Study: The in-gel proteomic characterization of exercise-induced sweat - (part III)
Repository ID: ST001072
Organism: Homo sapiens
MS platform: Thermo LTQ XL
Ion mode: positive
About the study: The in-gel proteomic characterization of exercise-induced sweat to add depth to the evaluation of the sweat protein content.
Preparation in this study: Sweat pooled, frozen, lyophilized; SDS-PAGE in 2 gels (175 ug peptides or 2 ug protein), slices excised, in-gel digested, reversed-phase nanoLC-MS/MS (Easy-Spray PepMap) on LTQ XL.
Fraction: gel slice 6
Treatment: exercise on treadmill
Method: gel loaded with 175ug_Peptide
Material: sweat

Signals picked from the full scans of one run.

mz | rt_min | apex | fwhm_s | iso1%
402.855 | 9.56 | 2.5e3 | 32 | -
435.749 | 9.56 | 2.5e3 | 32 | -
414.828 | 9.56 | 2.2e3 | 32 | -
420.785 | 9.56 | 2.1e3 | 32 | -
404.820 | 9.56 | 2.1e3 | 36 | -
506.779 | 9.56 | 2.0e3 | 23 | -
458.820 | 9.56 | 1.9e3 | 42 | -
570.820 | 9.56 | 1.9e3 | 48 | -
608.751 | 9.56 | 1.8e3 | 62 | -
397.900 | 9.56 | 1.8e3 | 38 | -
436.810 | 9.56 | 1.7e3 | 42 | -
489.803 | 9.56 | 1.7e3 | 55 | -
571.805 | 9.56 | 1.7e3 | 57 | -
389.806 | 9.56 | 1.6e3 | 36 | -
411.788 | 9.56 | 1.6e3 | 36 | -
414.775 | 9.56 | 1.5e3 | 23 | -
384.851 | 9.56 | 1.4e3 | 38 | -
565.768 | 9.56 | 1.3e3 | 42 | -
366.777 | 9.56 | 1.2e3 | 32 | -
452.783 | 9.56 | 1.2e3 | 36 | -
379.895 | 9.56 | 1.2e3 | 32 | -
553.801 | 9.56 | 1.2e3 | 32 | -
400.876 | 9.56 | 1.1e3 | 57 | -
387.823 | 9.56 | 1.1e3 | 36 | -
392.846 | 9.56 | 1.1e3 | 32 | -
713.748 | 9.56 | 9.5e2 | 38 | -
594.795 | 9.56 | 7.8e2 | 79 | -
430.952 | 9.56 | 7.8e2 | 38 | -
394.883 | 9.56 | 7.7e2 | 48 | -
841.717 | 9.56 | 6.3e2 | 88 | -
593.786 | 9.56 | 4.3e2 | 80 | -
371.866 | 9.72 | 5.4e3 | 23 | -
377.883 | 9.72 | 3.5e3 | 23 | -
848.733 | 9.72 | 1.2e3 | 72 | -
387.865 | 9.72 | 9.9e2 | 91 | -
575.781 | 9.72 | 8.5e2 | 53 | -
600.763 | 9.72 | 6.8e2 | 65 | -
530.858 | 9.87 | 1.4e3 | 53 | -
582.801 | 9.87 | 1.1e3 | 87 | -
383.850 | 9.87 | 5.5e2 | 41 | -
